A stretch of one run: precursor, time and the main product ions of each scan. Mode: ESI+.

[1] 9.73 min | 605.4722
82.9497 13.6
101.0628 14.3
107.0420 14.6
136.1199 15.0
143.1094 14.1
178.1656 16.0
208.0286 11.7
242.2790 12.9
243.2298 13.6
251.1271 12.9
259.9673 11.7
276.1109 15.0
277.1358 13.1
306.2425 11.7
307.2259 25.3
307.2661 18.1
309.1261 12.6
321.2393 41.3
326.2519 17.2
336.8387 13.8
343.1357 12.6
384.2980 11.0
414.1086 12.2
431.4213 11.5
437.3544 13.8
449.2949 11.0
457.4128 16.2
465.2389 12.2
468.3268 15.3
477.2567 12.9
518.0093 12.4
531.7352 11.7
559.9702 12.4
603.4053 18.1
603.8923 16.5
605.4738 100.0

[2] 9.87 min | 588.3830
80.0692 11.7
82.9460 18.0
117.0899 12.3
138.9053 9.4
157.1171 12.9
173.0029 12.7
175.0956 9.6
206.1433 13.3
227.1210 13.1
235.1627 11.2
251.1710 11.0
253.1344 11.0
254.1412 9.4
280.1552 14.5
289.1600 13.3
300.8188 11.5
301.1543 100.0
302.1630 12.3
303.1609 12.7
313.1617 9.6
360.0716 13.7
377.2497 10.0
387.0890 9.2
397.2531 9.2
418.9915 10.4
422.0502 11.9
424.8277 10.8
443.2433 9.4
520.9992 9.8
528.9744 9.6
537.3464 10.6
539.3620 9.8
552.4500 12.7
585.4268 20.9
586.3810 16.6
588.3818 46.4

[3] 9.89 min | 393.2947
91.0501 12.0
95.0925 13.9
105.0705 9.4
109.0607 8.1
112.8823 5.4
124.9594 10.2
134.0520 10.6
145.0995 6.5
149.0235 100.0
150.0258 12.0
151.0473 10.9
151.1206 8.7
153.1704 8.9
162.9079 12.6
167.0287 5.6
169.0282 6.7
184.0669 6.9
187.0401 13.0
187.1461 7.8
188.1046 10.2
199.1385 12.2
207.0205 7.8
215.1501 9.8
221.7665 10.6
249.2279 7.8
264.2668 16.1
311.1459 6.5
347.3202 8.1
391.1279 6.3
391.2105 11.3
393.2985 3.7

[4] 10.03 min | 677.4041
87.0435 9.0
130.9582 9.5
148.9825 9.2
204.1388 7.7
242.8567 12.1
289.8600 8.6
295.2217 9.2
321.2512 13.1
327.2899 9.4
342.1564 8.4
372.1625 9.0
380.9729 7.7
391.0097 7.9
424.7660 8.6
439.2098 11.3
479.2514 9.5
495.2671 75.5
495.3391 16.0
496.2667 22.3
504.4666 8.2
517.8774 9.2
540.3270 8.4
547.4012 8.2
550.7316 9.5
551.3268 100.0
552.3315 21.6
607.2423 9.4
607.3893 96.9
608.3882 23.1
613.3365 9.5
659.3776 8.6
663.4504 89.2
663.5374 14.7
664.4511 22.6
675.5082 8.1
677.4062 26.0

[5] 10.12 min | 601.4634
80.9487 6.8
93.0700 6.5
133.0872 7.6
146.9083 5.6
155.1426 7.0
176.0731 7.4
189.1121 7.4
210.0549 5.7
214.0176 5.6
222.0954 5.2
237.1425 4.4
263.2372 6.7
284.0753 5.9
284.8114 5.5
295.1539 5.5
301.1848 5.0
305.9818 5.7
322.1288 4.5
332.1272 4.6
339.2035 6.5
359.2088 6.2
362.1534 5.7
365.1329 6.3
382.0024 4.4
415.3191 5.5
433.3849 5.7
460.1423 5.1
475.2960 7.5
486.1132 4.8
502.2598 5.0
540.1940 5.1
555.1733 4.8
576.0400 4.4
597.8990 5.0
599.4619 9.4
601.4634 100.0

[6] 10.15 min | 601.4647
88.0461 12.3
110.9916 10.8
140.9583 8.9
184.8797 13.9
196.8633 15.1
212.9980 12.1
220.0708 11.7
226.9325 15.6
239.2378 10.8
242.8456 11.7
264.8522 10.2
311.3144 13.2
315.1880 13.4
323.1893 11.5
341.1870 12.5
343.2573 8.4
351.2436 9.3
357.2410 9.5
365.1936 13.0
366.2885 8.7
371.1629 8.9
415.0598 10.8
415.2988 9.5
431.2438 12.8
433.3494 12.3
437.1796 9.1
437.2087 9.7
447.4093 8.9
457.3067 9.5
494.2728 8.7
516.1019 12.8
552.3665 12.5
555.3371 8.7
599.4344 10.6
599.5186 11.5
601.4613 100.0

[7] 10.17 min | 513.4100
117.9886 6.0
119.0815 7.6
120.9916 8.3
124.1053 6.1
135.1197 7.4
153.1926 10.6
162.9764 6.2
171.1359 10.6
172.9846 7.5
177.0740 5.7
187.0319 9.4
202.0568 6.8
202.1189 7.9
228.2518 6.1
240.9903 8.1
283.2615 7.9
284.2594 7.4
318.7880 6.5
347.2498 6.0
352.3022 9.3
358.1129 6.7
371.1642 6.1
381.3237 8.8
384.1420 6.4
387.1478 8.1
388.2359 7.1
391.1358 7.6
426.7986 17.5
428.0297 6.0
441.1075 6.0
469.3138 7.1
472.1328 7.1
500.3456 6.8
510.0858 7.5
511.3982 7.1
513.4106 100.0

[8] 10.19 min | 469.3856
95.0887 11.8
98.0718 11.4
101.0669 8.9
140.8994 7.6
142.1694 11.4
166.0976 9.2
180.1453 12.7
184.8879 8.7
201.0439 5.1
216.8653 4.2
253.1917 5.8
310.8098 6.1
314.2572 8.9
349.1940 9.8
371.1718 9.2
380.2058 8.0
382.0958 11.0
401.2694 5.4
423.3383 8.3
435.3363 7.2
451.3327 6.0
467.2266 5.1
467.3297 8.9
467.5274 9.2
469.3843 100.0

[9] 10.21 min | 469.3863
89.0582 7.2
95.0888 6.7
97.1135 6.7
119.0795 6.7
136.1339 8.9
150.8351 4.5
162.0492 9.7
171.1180 8.7
188.0748 6.8
190.8905 5.9
191.1268 7.6
200.8608 4.9
226.2265 7.4
235.7396 8.3
248.1562 6.1
252.8788 5.3
254.2494 5.5
288.2722 8.9
291.0600 7.4
302.0515 4.8
303.1476 9.0
310.8939 5.5
313.9367 7.9
366.9815 4.2
371.1555 5.1
397.6541 4.6
403.3268 5.2
407.1483 5.6
425.3367 6.8
425.3736 4.6
467.0978 9.7
467.2997 5.5
467.3685 4.5
467.4212 5.6
467.5576 9.3
469.3852 100.0

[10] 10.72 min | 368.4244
85.0999 9.0
91.0483 6.3
97.0645 7.2
101.0589 7.1
152.1440 7.3
162.0441 6.9
183.1782 6.9
184.1697 7.0
184.8907 4.0
217.0091 6.2
228.0030 6.0
241.0277 5.0
268.2601 5.8
321.1380 5.0
324.3270 13.4
325.3255 13.7
350.3466 5.2
352.1460 4.4
365.2851 7.9
368.4237 100.0

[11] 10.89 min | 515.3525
88.0738 10.9
110.1051 10.0
127.0409 12.6
143.9830 11.8
184.8891 27.5
198.0918 10.9
201.8670 13.5
219.0745 10.2
221.0029 9.2
226.8926 12.8
257.3004 10.4
273.1815 10.9
284.8086 9.5
295.9355 13.0
312.7250 10.2
333.1884 12.6
334.2161 10.7
338.8181 10.2
341.3475 12.1
345.8022 10.4
359.1586 10.7
363.7845 11.4
373.1635 10.9
402.2800 10.7
427.2599 10.9
432.2462 15.4
467.2764 19.2
469.3123 12.1
473.2684 12.3
480.4394 14.9
506.7991 11.6
512.3364 9.5
512.5005 9.5
513.2907 14.5
513.4143 19.0
515.3572 100.0

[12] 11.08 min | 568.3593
98.0561 13.2
124.0525 12.4
127.1020 12.2
133.0301 13.6
149.0923 13.6
154.0652 14.5
160.0453 15.6
162.9920 13.6
172.0773 66.5
206.0782 12.8
214.0945 17.9
225.1129 16.6
231.1144 11.5
271.0935 17.1
271.1496 12.2
274.8808 11.7
282.2804 62.9
283.2820 16.6
284.3070 13.0
284.8100 13.6
285.1758 12.8
310.2549 52.2
310.3087 40.1
311.2704 16.2
311.3144 12.4
316.0185 12.4
327.3738 13.6
331.1169 32.0
371.1636 12.2
409.3251 90.4
414.8986 12.8
416.7673 13.2
436.3302 19.4
522.3705 19.6
565.3638 13.6
568.3612 100.0

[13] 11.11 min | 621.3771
80.9488 24.4
125.0085 22.1
133.0874 14.9
140.0631 14.6
156.9456 16.2
158.0157 16.2
158.9642 18.5
178.8910 16.6
183.9487 17.2
184.0646 20.1
189.1096 15.3
191.1324 21.4
216.9651 15.9
224.8653 18.5
256.2344 17.9
256.8298 18.5
264.8688 18.8
313.1814 39.9
343.0063 17.2
354.9421 18.5
397.0718 14.0
421.2390 15.9
446.0487 15.3
457.3292 17.9
484.1742 25.0
484.3579 15.3
527.2215 14.9
529.4101 18.2
553.3892 34.1
561.3126 21.8
573.3505 18.5
578.5195 14.3
618.3809 20.1
618.9001 20.5
619.3624 100.0
619.4399 54.5

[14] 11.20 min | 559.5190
87.0419 10.1
175.0277 12.3
176.0654 10.2
182.9632 8.9
190.8989 12.5
191.0362 9.5
210.0494 9.3
217.1320 11.4
222.9764 9.9
223.8782 8.9
226.9628 9.5
226.9897 7.8
255.1632 12.1
259.1542 8.5
262.1003 12.9
328.7887 10.1
355.1406 8.9
383.0099 7.6
390.1897 11.8
403.2432 8.3
409.2330 9.5
411.1655 10.8
443.3239 12.1
444.7817 9.9
460.3219 7.4
475.4092 11.8
485.2158 7.2
489.3273 7.6
499.3733 7.2
511.2594 7.8
513.4642 12.0
551.0599 7.0
556.3643 10.4
556.4815 8.3
557.4244 10.8
559.5169 100.0

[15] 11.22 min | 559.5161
88.0611 15.2
107.9840 15.5
117.9607 13.0
135.0036 15.7
158.9651 14.0
162.9969 11.6
181.0482 13.8
184.8925 22.2
185.8866 12.6
198.9747 15.0
225.1126 11.4
257.0112 14.5
271.1852 11.4
286.9068 12.1
292.8193 12.6
296.9051 12.8
297.2683 12.3
318.2483 11.1
333.0953 13.5
334.1955 12.1
338.8412 11.1
356.8730 13.8
357.1427 13.8
368.9719 12.1
370.9984 12.8
384.6997 11.4
388.2912 11.6
401.2136 11.4
425.9927 12.3
515.3105 22.7
516.3234 22.0
518.9727 13.0
536.8542 17.9
557.1705 11.6
557.4380 13.5
559.5161 100.0

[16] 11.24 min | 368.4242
81.0720 6.0
98.0972 8.1
106.9041 6.0
107.0830 5.6
109.1001 3.7
112.9603 5.6
138.9732 4.2
149.0384 6.1
161.0962 5.7
167.8233 4.2
183.1859 6.3
184.1671 4.9
184.8956 4.7
201.9747 4.3
227.0819 4.8
230.1054 4.5
231.1620 3.3
249.1461 5.2
268.2595 3.4
285.1211 4.2
312.3178 2.5
324.3187 19.8
325.3253 8.5
325.3527 6.8
327.2324 3.4
330.1805 3.3
349.3196 5.2
350.3309 5.0
351.9513 3.7
366.4325 3.1
368.4219 100.0

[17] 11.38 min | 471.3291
90.9743 15.2
138.0493 11.5
147.0071 9.6
148.9780 11.2
149.1357 9.1
157.1148 12.4
160.0310 10.5
165.1331 16.1
176.0704 8.9
182.0097 12.2
184.8943 13.1
184.9798 9.3
231.0566 11.9
236.2128 8.9
247.0550 10.0
269.0615 13.1
279.0852 12.2
284.8062 11.0
287.1661 9.6
305.0020 13.8
315.1493 10.5
319.1389 10.5
335.1991 10.5
344.2156 10.7
385.1794 11.2
391.1244 14.0
401.0144 9.8
423.1132 8.6
427.3024 10.5
428.3961 8.6
433.1821 15.2
435.2574 17.5
439.6729 9.1
464.8276 9.6
469.4031 12.2
471.3319 100.0

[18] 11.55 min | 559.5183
120.9828 10.9
132.9862 8.0
137.1283 10.9
138.9078 9.8
158.9633 17.3
164.9262 8.8
177.1270 12.3
191.0249 9.0
192.1006 8.5
203.0612 9.1
211.0528 8.5
216.9205 17.7
226.9511 8.3
242.2851 9.1
248.9457 10.9
277.9670 10.8
278.8161 9.3
293.0027 7.8
294.2767 8.0
311.0864 12.3
330.8404 12.3
385.2084 9.5
386.2450 10.8
420.8793 8.0
427.5241 8.0
433.3308 9.3
437.2709 8.2
439.0976 8.0
461.7382 8.5
463.3542 8.2
475.2784 8.8
499.3591 10.1
556.3607 8.3
556.3961 10.0
557.4733 16.0
559.5126 100.0

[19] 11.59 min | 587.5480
120.9914 8.9
146.9803 11.3
146.9995 8.7
158.9644 12.1
162.9102 14.1
196.8740 9.8
213.9619 8.9
216.9204 12.8
218.9159 9.5
226.9495 8.9
230.9897 12.1
241.0981 11.9
250.9220 9.5
260.9453 11.3
285.2452 8.7
293.0602 12.4
303.1642 15.0
306.8406 10.2
313.1579 11.5
321.2476 11.3
325.9857 10.2
333.0945 8.5
336.9878 10.6
371.2388 12.6
382.7946 11.1
399.2561 11.3
424.0574 9.1
459.3400 9.1
501.4261 10.6
540.4747 10.8
563.0121 11.7
584.6057 9.8
585.3734 9.1
585.5192 14.3
585.5625 13.7
587.5424 100.0

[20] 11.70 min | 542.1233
52.9439 59.0
96.9219 60.0
135.0025 79.0
167.0526 51.0
174.0118 60.0
178.9925 50.0
193.1748 49.0
206.8928 52.0
213.1788 55.0
215.1366 55.0
222.8643 60.0
224.9613 51.0
231.1029 50.0
256.2634 95.0
274.2786 86.0
281.0591 53.0
282.2758 49.0
283.2788 83.0
284.2875 78.0
285.2973 58.0
301.0642 48.0
309.8759 50.0
311.2942 72.0
313.0930 47.0
336.9770 64.0
342.2173 55.0
351.1221 50.0
352.8451 54.0
359.2102 50.0
370.1656 64.0
376.0094 49.0
394.2457 47.0
399.1909 52.0
411.4489 48.0
418.0313 56.0
542.1270 100.0

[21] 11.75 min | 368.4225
90.9742 6.5
94.0736 4.8
128.9730 4.5
131.0879 6.9
132.9838 5.2
160.0508 6.7
164.1151 3.3
178.1362 3.4
196.1134 5.2
212.1137 5.1
227.2317 3.5
240.2593 4.4
259.1663 4.5
267.2642 5.3
309.1327 3.2
324.1902 2.4
324.3241 23.5
325.3257 5.1
343.2604 2.5
366.0825 3.1
368.4235 100.0

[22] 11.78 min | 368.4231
83.0871 9.0
123.0641 6.4
123.1127 5.3
132.9835 8.4
149.0235 4.5
160.0254 2.8
162.0611 5.2
165.0227 5.5
165.9254 3.8
183.1818 5.3
214.0110 5.6
237.2518 4.0
240.2620 5.8
257.1122 4.9
260.2518 6.6
283.1504 3.8
287.9370 7.0
300.0567 6.1
307.3034 6.6
316.9929 3.5
323.9963 2.8
324.3230 30.2
324.7553 4.0
325.3272 6.1
326.0929 2.9
326.3263 5.0
326.8436 3.0
327.1995 6.4
330.1727 7.9
347.6862 3.5
349.3041 3.9
351.4064 2.9
354.1506 7.9
368.4225 100.0

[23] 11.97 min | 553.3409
87.0437 18.8
122.0699 16.8
145.0854 19.4
158.9566 22.7
158.9817 16.2
162.9995 15.2
184.8826 15.9
192.9173 14.6
198.9636 24.3
203.1266 18.1
218.9165 20.7
229.0789 14.6
236.9284 15.9
249.9004 14.6
261.1420 16.5
284.8199 14.6
287.1293 15.2
312.2589 15.9
350.1532 15.9
352.9000 17.5
355.1854 15.2
368.1859 20.1
369.9694 15.5
376.1972 17.2
381.1834 15.5
381.8979 21.7
384.7545 20.4
429.0427 16.8
445.9897 21.7
483.3055 16.8
493.0278 17.2
513.4054 20.4
550.6216 80.6
551.3469 37.2
551.6310 100.0
553.3401 30.1

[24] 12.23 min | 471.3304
51.9590 12.2
120.9896 11.6
123.1176 13.3
135.0044 10.5
140.0677 15.5
148.0648 10.9
158.9591 9.6
166.0951 12.2
182.0823 11.8
184.8826 10.9
193.0471 15.9
199.9209 9.6
207.9543 7.4
235.0504 10.7
262.9214 12.2
270.9759 8.7
276.9608 12.2
303.1858 7.0
304.9849 10.9
305.1272 7.4
331.1465 10.5
337.3464 6.8
347.0616 6.8
353.1989 11.4
371.2935 10.3
374.3334 9.6
380.2797 13.5
425.3163 8.7
427.2740 14.8
428.3265 8.3
430.9554 8.3
454.7686 5.2
468.4178 9.2
469.2900 11.4
469.3839 19.0
471.3272 100.0

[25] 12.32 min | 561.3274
90.9746 14.4
120.9855 15.0
134.0157 16.9
148.9566 13.0
148.9808 13.6
158.9659 16.1
162.9926 15.5
168.0714 16.1
170.9676 13.0
194.0237 13.3
196.8722 19.9
219.0346 14.7
226.9482 18.3
243.2834 13.0
243.9908 16.6
249.0061 14.4
298.1506 13.0
300.9966 15.0
302.7885 13.0
335.2620 20.2
359.2249 14.1
367.2452 13.0
377.2088 17.7
415.2393 14.4
419.2796 14.1
428.2822 17.7
443.2243 18.6
495.3198 15.0
503.2776 13.0
507.2902 16.3
520.4752 13.3
558.4130 14.7
559.3798 72.9
559.4650 20.2
559.5137 100.0
561.3224 90.6

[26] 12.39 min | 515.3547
57.0067 14.3
131.0019 10.2
132.9881 12.5
163.0048 10.4
163.0251 11.3
176.0696 33.4
184.8882 19.3
218.9239 9.1
219.0491 9.6
226.9539 10.8
244.0464 9.2
252.8696 8.3
254.0405 9.4
254.2465 8.5
269.0751 8.7
274.2616 12.3
283.0248 9.1
323.3186 9.1
326.8158 10.4
342.2827 10.8
344.0024 8.9
348.2072 9.4
352.1950 11.5
365.1298 8.5
369.1214 11.9
381.8051 8.9
400.9674 9.8
411.2737 9.2
415.2753 8.9
430.1432 13.2
483.0903 12.3
497.3855 12.3
503.5089 9.2
513.3429 10.4
513.4102 19.3
515.3534 100.0

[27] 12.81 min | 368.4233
48.9613 6.0
90.9723 4.4
95.0828 6.2
107.9653 5.8
114.9828 6.4
130.0658 4.6
156.0773 7.7
162.1577 4.4
163.0018 6.7
176.0650 4.9
183.1827 6.8
186.9938 6.6
244.0177 7.5
251.1333 6.3
267.0466 4.7
278.0928 4.2
315.2230 5.1
324.3239 30.6
325.3249 2.3
326.3486 5.0
327.3513 4.4
334.1078 6.7
337.9814 7.5
345.1932 4.2
349.3223 9.8
353.2281 6.2
363.2623 4.4
368.4242 100.0

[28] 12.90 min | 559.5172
108.0361 12.3
123.0806 9.1
124.0949 13.4
134.9934 12.3
150.1699 11.4
162.0480 12.5
182.0883 13.0
202.0041 11.8
216.9223 9.6
216.9687 24.1
218.9408 12.1
226.9545 10.7
226.9844 13.2
229.0075 9.6
236.8834 9.8
269.9993 11.8
273.9398 10.3
289.1853 13.0
310.3065 11.4
328.9663 10.7
331.0355 12.1
354.9863 11.6
356.9496 13.2
357.1599 11.2
357.1862 9.6
372.9322 10.7
425.1497 9.8
457.2704 11.4
470.9698 13.0
513.2271 9.4
515.3182 20.3
516.3326 15.6
523.4142 9.4
533.0312 14.1
557.4446 17.2
559.5168 100.0

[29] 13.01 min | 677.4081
162.0597 20.7
172.9749 10.6
207.2102 11.3
213.0045 10.8
225.0775 9.7
233.0681 12.0
242.9301 9.7
244.9793 15.7
274.8813 10.4
313.1949 9.7
342.7762 13.1
345.1800 13.8
364.8493 10.4
371.1527 9.2
385.7387 13.4
396.3402 13.1
422.2237 12.9
439.0493 15.4
448.0839 16.6
449.3092 9.9
481.2883 11.7
503.2376 11.7
534.3533 11.5
537.3937 21.9
538.2939 14.1
538.3971 20.5
539.3875 10.8
551.3411 20.0
563.1425 9.4
608.4167 9.4
619.3749 8.8
663.4453 9.9
673.5137 12.7
675.3876 9.7
675.4321 11.5
677.4131 100.0

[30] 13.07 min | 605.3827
141.0909 9.4
151.1553 12.7
204.9869 14.3
217.0883 8.3
220.9805 7.0
255.2333 6.6
315.9869 7.9
389.1973 16.9
409.7363 5.5
415.2269 12.7
491.3379 8.3
525.3705 9.0
537.3941 100.0
537.4819 8.1
537.5234 13.6
538.0305 6.8
538.1578 5.7
538.4006 27.7
538.4824 10.8
539.4070 12.1
540.3865 5.5
540.8792 9.4
543.4573 5.9
544.3660 10.3
557.5095 10.3
564.5155 9.7
575.5547 9.7
585.7478 10.1
589.4003 8.1
603.4088 45.0

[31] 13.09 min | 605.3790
115.0211 10.3
210.8821 6.7
275.8991 9.9
313.2635 9.0
369.2192 7.4
447.2655 9.4
467.3887 7.4
475.2906 9.0
495.0145 11.7
501.4616 6.5
513.9716 11.9
517.2802 5.6
530.6119 9.7
537.3898 100.0
537.4888 13.5
538.3975 23.8
538.4616 12.8
539.3809 5.2
539.4214 9.0
539.4538 8.5
540.4284 5.4
541.4086 10.6
541.6028 8.1
541.8249 7.9
544.4438 8.3
546.1367 8.8
569.4641 5.4
586.1639 12.1
595.6299 12.4
602.5389 6.5
602.6852 5.8
603.4009 40.0
603.5054 11.5
605.3871 20.4

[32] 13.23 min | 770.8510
106.9702 8.4
126.0642 11.4
127.9572 9.1
158.9631 23.3
165.8160 9.4
200.9518 8.9
203.1323 9.1
216.9256 12.3
220.1418 8.2
225.7813 10.3
226.9506 100.0
227.9550 10.1
228.9435 10.0
243.9344 8.9
255.1282 11.6
294.0794 11.6
362.8539 8.2
362.9259 15.8
378.9009 9.4
406.9640 10.1
424.8859 8.2
430.8466 10.0
430.9147 29.2
432.8363 8.9
456.8864 9.1
487.2977 10.9
498.9010 20.6
513.9100 8.7
537.4005 16.2
598.8671 10.0
633.9088 9.6
649.8078 11.0
673.6204 9.6
703.4600 8.2
711.5232 8.4
729.5101 8.4

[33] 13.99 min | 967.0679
136.0062 10.5
523.7435 8.1
557.6298 10.5
590.6732 11.6
619.6993 8.7
645.8956 6.3
654.8024 7.6
690.2405 9.6
694.9855 5.2
696.6635 9.8
699.2104 14.0
719.6579 9.4
762.4190 12.2
768.3970 12.0
781.1285 7.4
799.8512 7.4
804.6990 12.4
834.3346 8.7
836.0293 5.9
839.5737 8.5
863.5596 5.0
871.4754 6.5
919.9277 8.1
921.9245 6.8
922.0083 100.0
922.1478 8.7
922.1901 7.2
923.0186 25.5
923.4944 5.5
923.7059 9.0
924.0318 8.1
928.9029 7.6
931.0974 7.2
933.4766 5.9

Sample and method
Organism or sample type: Mus musculus
Instrument: maXis
Sample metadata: genotype: specific pathogen free; method: extraction methanol-water (1:1); C18 positive ESI; health: healthy; extract: methanol-water (1:1); sex: female
Data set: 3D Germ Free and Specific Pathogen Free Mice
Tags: mouse
MassIVE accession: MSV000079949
